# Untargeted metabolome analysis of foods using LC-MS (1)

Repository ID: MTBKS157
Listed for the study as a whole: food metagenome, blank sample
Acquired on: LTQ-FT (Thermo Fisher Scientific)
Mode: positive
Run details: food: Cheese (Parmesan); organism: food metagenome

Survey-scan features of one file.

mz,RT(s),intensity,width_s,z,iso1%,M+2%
1189.136,2980,2.8e5,17,2,77,-
1444.149,2980,2.7e5,18,-,-,-
696.059,2982,7.0e5,19,3,123,-
1206.407,2982,2.9e5,12,-,-,-
1206.907,2983,1.1e6,16,2,75,-
1206.657,2983,9.1e5,12,2,132,-
596.994,2985,8.5e5,14,3,80,-
1123.854,2985,3.7e5,14,2,129,-
1124.106,2987,5.7e5,14,1,23,-
1124.605,2987,3.8e5,12,-,-,-
907.250,2990,2.8e5,10,-,-,-
903.485,2992,8.7e5,12,2,110,-
906.750,2992,6.3e5,12,-,-,-
296.149,2992,4.0e5,7,-,-,-
906.499,2994,5.9e5,12,2,101,-
906.248,2994,2.9e5,12,-,-,-
703.083,2996,1.0e6,15,3,132,-
1027.805,2997,2.7e5,17,2,73,-
1154.606,2999,3.2e5,12,-,-,-
840.957,3001,7.2e5,12,2,105,-
1154.805,3001,4.5e5,10,-,-,-
1154.407,3001,4.5e5,10,1,28,-
1155.007,3001,3.6e5,10,-,-,-
1443.006,3001,3.1e5,17,-,-,-
767.180,3002,7.0e5,10,-,-,-
1387.366,3002,3.9e5,7,-,-,-
768.184,3004,6.6e5,12,-,-,-
1358.559,3004,5.4e5,14,-,-,-
1387.164,3004,4.8e5,10,-,-,-
1096.645,3004,4.1e5,14,1,60,-
1386.967,3004,3.1e5,9,-,-,-
1387.561,3004,2.7e5,10,-,-,-
1339.740,3006,5.4e5,12,3,139,-
690.527,3006,5.4e5,15,-,-,-
1358.362,3006,3.4e5,10,1,110,-
745.009,3006,3.3e5,14,-,-,-
966.526,3008,1.3e6,19,-,-,-
310.515,3008,7.9e5,7,-,-,-
767.184,3008,7.4e5,9,-,-,-
745.814,3008,6.4e5,9,-,-,-
1490.434,3008,6.1e5,19,-,-,-
1358.761,3008,6.0e5,10,-,-,-
1359.163,3008,4.0e5,9,-,-,-
1127.630,3008,3.7e5,22,-,-,-
1132.134,3009,5.6e5,12,3,172,-
413.913,3009,5.5e5,19,-,-,-
745.204,3009,4.9e5,14,-,-,-
613.804,3009,4.9e5,15,-,-,-
413.802,3009,4.7e5,19,3,63,-
1358.963,3009,4.5e5,12,-,-,-
1120.606,3009,4.2e5,22,-,-,-
747.085,3009,4.1e5,22,-,-,-
1265.531,3009,4.0e5,15,-,-,-
789.167,3009,3.6e5,14,-,-,-
552.424,3009,3.3e5,17,-,-,-
394.591,3009,3.1e5,17,-,-,-
1381.000,3009,2.8e5,17,-,-,-
413.693,3009,2.8e5,14,-,-,-
424.944,3009,2.8e5,12,-,-,-
620.840,3011,1.4e6,14,-,-,-
1241.529,3011,9.9e5,12,3,114,-
930.971,3011,8.5e5,19,-,-,-
745.016,3011,7.9e5,12,1,46,-
935.777,3011,6.3e5,19,-,-,-
414.024,3011,5.1e5,14,-,-,-
936.027,3011,4.6e5,19,-,-,-
621.172,3011,4.5e5,17,-,-,-
1265.198,3011,4.4e5,9,2,121,-
748.640,3011,4.1e5,22,-,-,-
561.194,3011,4.1e5,22,-,-,-
690.517,3011,4.0e5,15,-,-,-
620.863,3011,3.9e5,19,-,-,-
930.932,3011,3.9e5,17,2,176,-
481.132,3011,3.1e5,24,-,-,-
518.835,3011,2.8e5,22,-,-,-
1489.832,3013,1.5e6,14,1,15,-
465.756,3013,1.2e6,16,-,-,-
745.618,3013,1.1e6,15,-,-,-
620.671,3013,1.1e6,19,3,95,-
465.630,3013,8.7e5,17,-,-,-
310.515,3013,8.5e5,10,-,-,-
745.819,3013,8.0e5,10,-,-,-
310.432,3013,8.0e5,17,-,-,-
843.093,3013,7.0e5,21,-,-,-
310.599,3013,6.3e5,14,-,-,-
964.820,3013,6.0e5,24,-,-,-
750.200,3013,5.8e5,22,-,-,-
613.815,3013,5.8e5,15,-,-,-
962.240,3013,5.4e5,24,-,-,-
465.769,3013,5.1e5,17,-,-,-
465.644,3013,5.1e5,16,-,-,-
967.414,3013,4.5e5,24,-,-,-
959.673,3013,4.4e5,22,-,-,-
677.018,3013,4.2e5,22,-,-,-
465.895,3013,3.9e5,17,-,-,-
1489.230,3013,3.9e5,14,-,-,-
552.435,3013,3.7e5,12,-,-,-
1122.354,3013,3.6e5,22,-,-,-
936.279,3013,3.3e5,16,-,-,-
310.683,3013,3.0e5,16,-,-,-
